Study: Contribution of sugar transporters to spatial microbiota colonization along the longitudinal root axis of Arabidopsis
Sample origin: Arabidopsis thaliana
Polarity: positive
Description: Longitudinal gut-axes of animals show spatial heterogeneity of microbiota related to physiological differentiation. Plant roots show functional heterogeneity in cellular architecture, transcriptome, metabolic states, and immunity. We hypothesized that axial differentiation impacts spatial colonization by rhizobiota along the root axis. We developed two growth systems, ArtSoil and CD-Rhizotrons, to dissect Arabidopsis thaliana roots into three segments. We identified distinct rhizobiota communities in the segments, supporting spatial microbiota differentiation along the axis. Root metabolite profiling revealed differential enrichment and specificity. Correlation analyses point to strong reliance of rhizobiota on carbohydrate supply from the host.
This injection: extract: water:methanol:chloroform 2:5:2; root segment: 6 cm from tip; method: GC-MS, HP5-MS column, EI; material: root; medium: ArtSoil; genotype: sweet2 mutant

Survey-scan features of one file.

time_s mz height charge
1400 232.0 1.5e3 -
1400 158.0 1.7e3 -
1402 204.1 6.3e3 -
1403 222.0 1.7e3 -
1403 369.1 1.5e3 1
1403 221.1 5.0e3 -
1403 295.1 2.5e3 -
1403 318.1 1.4e3 -
1403 361.1 2.3e3 -
1404 239.1 2.9e3 -
1409 154.1 1.3e3 -
1410 165.9 1.5e3 -
1410 98.0 1.5e3 -
1410 122.0 1.3e3 -
1411 121.1 4.2e3 -
1411 243.1 1.8e3 -
1411 106.0 1.7e3 -
1411 69.1 1.1e4 -
1411 81.1 9.4e3 -
1411 97.0 7.6e3 -
1411 145.0 7.3e3 -
1411 159.0 6.7e3 -
1411 95.1 6.3e3 -
1411 107.1 5.1e3 -
1411 139.1 4.5e3 1
1411 93.1 4.5e3 -
1411 109.1 4.4e3 -
1411 161.0 4.3e3 -
1411 173.1 3.2e3 -
1411 130.0 3.1e3 -
1411 158.0 2.9e3 -
1411 271.1 2.8e3 -
1411 132.0 2.2e3 -
1411 354.3 2.2e3 -
1411 169.0 2.1e3 -
1411 185.0 1.8e3 -
1411 187.1 1.8e3 -
1411 110.0 1.5e3 -
1411 108.0 1.5e3 -
1411 92.0 1.5e3 -
1411 241.1 1.5e3 -
1411 229.1 1.4e3 -
1411 183.0 1.3e3 -
1411 394.4 9.6e3 1
1411 105.0 6.3e3 -
1411 213.1 4.0e3 -
1411 67.0 3.9e3 -
1411 143.0 3.4e3 -
1411 351.3 3.4e3 -
1411 215.1 3.3e3 -
1411 120.0 2.9e3 -
1411 156.0 2.8e3 -
1411 123.0 2.8e3 -
1411 155.0 2.4e3 -
1411 146.1 2.1e3 -
1411 137.1 2.0e3 -
1411 201.1 1.8e3 -
1411 175.0 1.7e3 -
1411 160.0 1.7e3 -
1411 227.1 1.6e3 -
1411 352.2 1.5e3 -
1411 228.1 1.4e3 -
1411 240.1 1.3e3 -
1411 484.4 8.1e3 1
1411 157.0 3.7e3 -
1411 379.3 3.5e3 1
1411 171.0 1.7e3 -
1411 372.2 1.6e3 -
1411 94.0 1.4e3 -
1411 196.0 1.4e3 -
1411 211.0 2.6e3 -
1411 199.1 1.9e3 -
1412 257.1 1.9e3 1
1420 232.0 4.0e3 -
1420 320.1 1.8e3 -
1420 233.0 1.3e3 -
1420 393.2 1.1e4 1
1420 321.1 6.5e3 1
1420 361.2 6.3e3 1
1420 129.0 5.2e3 -
1420 169.0 3.5e3 -
1420 271.1 3.4e3 1
1420 204.1 2.8e3 -
1420 305.0 1.5e3 -
1420 450.2 6.3e3 1
1420 218.1 4.2e3 -
1420 243.1 2.8e3 -
1420 262.0 1.5e3 -
1420 245.0 1.4e3 -
1421 219.0 2.3e3 -
1421 417.0 1.6e3 -
1422 399.0 2.1e3 1
1422 283.0 1.1e4 1
1422 205.0 4.4e3 -
1422 279.0 3.1e3 -
1422 371.1 2.8e3 1
1422 145.0 2.6e3 -
1422 87.0 2.1e3 -
1422 506.1 1.8e3 1
1422 503.2 1.1e4 1
1422 431.1 1.0e4 1
1422 369.1 9.3e3 1
1422 415.1 6.1e3 1
1422 325.0 3.6e3 1
1422 339.0 2.6e3 1
1422 353.0 1.5e3 -
1422 489.1 1.4e3 -
1422 280.1 1.9e3 -
1422 344.0 1.6e3 -
1422 577.1 1.4e3 1
1422 401.0 4.6e3 1
1422 505.1 4.0e3 -
1422 475.0 1.6e3 -
1423 403.0 2.0e3 -
1424 165.9 1.4e3 -
1424 483.4 1.5e3 1
1435 178.0 2.5e3 -
1435 137.1 5.7e3 -
1435 156.0 3.5e3 -
1435 70.0 2.2e3 -
1435 72.0 2.0e3 -
1435 186.1 1.6e3 -
1435 190.1 1.6e3 -
1435 170.0 1.4e3 -
1435 168.0 1.4e3 -
1435 173.1 1.0e4 -
1435 155.1 6.9e3 -
1435 201.1 5.1e3 -
1435 144.1 5.0e3 -
1435 158.1 4.6e3 -
1435 245.2 4.0e3 -
1435 110.0 3.3e3 -
1435 287.2 3.0e3 -
1435 273.2 2.9e3 -
1435 227.1 2.8e3 -
1435 200.1 2.7e3 -
1435 219.1 2.3e3 -
1435 181.0 2.3e3 -
1435 116.0 2.3e3 -
1435 80.0 2.2e3 -
1435 167.0 1.6e3 -
1435 289.2 1.4e3 -
1435 243.1 1.4e3 -
1435 93.1 1.2e4 -
1435 120.1 1.2e4 -
1435 91.0 1.2e4 -
1435 85.1 1.2e4 1
1435 143.1 1.2e4 -
1435 97.1 1.1e4 1
1435 217.1 1.1e4 -
1435 213.1 1.1e4 -
1435 83.1 8.4e3 -
1435 203.1 7.9e3 -
1435 117.0 7.7e3 -
1435 215.1 7.2e3 -
1435 134.0 6.8e3 -
1435 189.1 6.4e3 -
1435 157.0 6.1e3 -
1435 115.0 5.4e3 -
1435 125.1 5.2e3 -
1435 199.1 4.9e3 -
1435 162.1 4.9e3 -
1435 122.1 4.8e3 -
1435 261.2 4.8e3 1
1435 99.1 4.7e3 1
1435 106.0 4.7e3 -
1435 185.1 4.6e3 -
1435 136.1 4.2e3 -
1435 229.2 3.9e3 1
1435 354.3 3.6e3 -
1435 169.1 3.3e3 -
1435 205.1 3.3e3 -
1435 94.1 3.3e3 -
1435 235.2 3.2e3 -
1435 118.0 3.0e3 -
1435 228.1 3.0e3 -
1435 274.2 2.9e3 -
1435 231.1 2.7e3 -
1435 89.0 2.7e3 -
1435 196.1 2.5e3 -
1435 172.1 2.5e3 -
1435 204.1 2.5e3 -
1435 234.1 2.3e3 -
1435 113.0 2.3e3 -
1435 128.1 2.3e3 -
1435 176.0 2.2e3 -
1435 233.2 2.1e3 -
1435 216.1 2.1e3 -
1435 301.2 2.1e3 -
1435 367.3 2.0e3 -
1435 395.4 2.0e3 -
1435 101.0 2.0e3 -
1435 183.1 1.9e3 -
1435 182.0 1.9e3 -
1435 68.0 1.6e3 -
1435 154.0 1.6e3 -
1435 484.4 1.5e3 -
1435 345.2 1.4e3 -
1435 353.3 1.3e3 -
1435 67.1 8.6e3 -
1435 123.1 8.5e3 1
1435 111.1 8.2e3 -
1435 471.4 8.2e3 1
1435 146.1 7.7e3 -
1435 175.1 6.7e3 -
1435 303.2 5.5e3 1
1435 132.0 4.9e3 -
1435 151.1 4.9e3 -
1435 108.1 4.8e3 -
1435 259.2 4.7e3 1
1435 187.1 4.6e3 -
1435 171.1 4.5e3 -
1435 247.2 4.3e3 1
1435 214.1 4.1e3 -
1435 197.1 4.1e3 -
1435 174.1 3.6e3 -
1435 82.0 3.4e3 -
1435 368.3 3.2e3 1
1435 302.2 3.0e3 -
1435 92.0 2.9e3 -
1435 139.1 2.6e3 -
1435 288.2 2.3e3 -
1435 141.1 2.3e3 -
1435 142.0 1.9e3 -
1435 61.0 1.8e3 -
1435 180.0 1.5e3 -
1435 153.0 1.5e3 -
1435 112.0 1.5e3 -
1435 250.0 1.4e3 -
1435 165.9 1.3e3 -
1436 329.2 6.1e3 1
1436 165.0 5.1e3 -
1436 241.1 2.9e3 -
1436 188.1 1.4e3 -
1436 313.0 1.3e3 -
1442 342.1 1.3e3 -
1455 158.0 1.5e3 -
1457 165.9 1.4e3 -
1462 221.1 6.2e3 -
1462 295.1 2.7e3 1
1462 369.1 1.6e3 -
1462 222.0 1.7e3 -
1480 339.0 1.6e3 -
1480 205.0 4.4e3 -
1480 296.1 4.0e3 -
1480 343.0 3.9e3 -
1480 400.9 3.4e3 -
1480 324.9 2.4e3 -
1480 156.9 1.4e3 -
1480 341.0 1.1e4 1
1480 505.1 2.6e3 1
1480 295.1 1.1e4 -
1480 451.2 2.0e3 -
1480 145.0 1.8e3 -
1480 204.1 7.2e3 -
1480 503.2 6.9e3 1
1480 369.1 6.5e3 1
1480 415.0 3.7e3 1
1480 437.2 3.3e3 1
1480 297.1 2.8e3 1
1480 169.0 2.8e3 -
1480 358.0 2.6e3 1
1480 279.0 2.4e3 -
1480 399.0 1.5e3 -
1480 401.9 1.5e3 -
1481 217.1 1.2e4 1
1481 129.0 3.6e3 -
1481 271.0 2.9e3 -
1481 243.0 1.8e3 -
1481 417.0 1.5e3 -
1481 319.1 1.4e3 -
1481 155.0 1.4e3 -
1481 87.0 2.0e3 -
1481 156.0 1.9e3 -
1484 158.0 1.7e3 -
1487 157.0 1.3e3 -
1496 237.0 1.3e3 -
1496 219.0 2.5e3 -
1497 236.0 2.5e3 -
1498 96.9 4.1e3 -
1526 129.0 5.1e3 -
1527 145.0 1.6e3 -
1527 385.2 1.4e3 1
1528 130.0 1.3e3 -
1528 313.0 1.7e3 -
1528 156.9 1.3e3 -
1532 157.8 1.5e3 -
1533 67.0 1.9e3 -
1534 295.1 1.7e3 -
1539 96.9 4.0e3 -
1550 341.0 8.5e3 1
1550 415.0 2.7e3 1
1550 370.1 2.1e3 -
1550 145.0 1.7e3 -
1550 432.1 1.5e3 -
1550 504.1 2.4e3 -
1550 295.1 8.8e3 1
1550 369.1 4.8e3 -
1550 279.0 1.8e3 -
1550 401.0 2.6e3 1
1550 505.1 1.9e3 -
1550 430.1 6.1e3 -
1550 431.1 4.5e3 -
1550 324.9 2.0e3 -
1551 503.1 4.5e3 -
1555 316.2 6.7e3 -
1556 175.1 3.4e3 -
1578 96.8 3.2e3 -
1581 95.0 1.4e3 -
1582 96.9 3.1e3 -
1583 165.8 1.4e3 -
1586 95.0 1.5e3 -
1588 96.9 3.3e3 -
1592 96.9 3.1e3 -
1593 219.0 1.8e3 -
1598 96.9 3.4e3 -
1601 183.1 2.1e3 -
1602 67.0 1.5e3 -
1607 96.8 3.6e3 -
1609 96.9 3.0e3 -
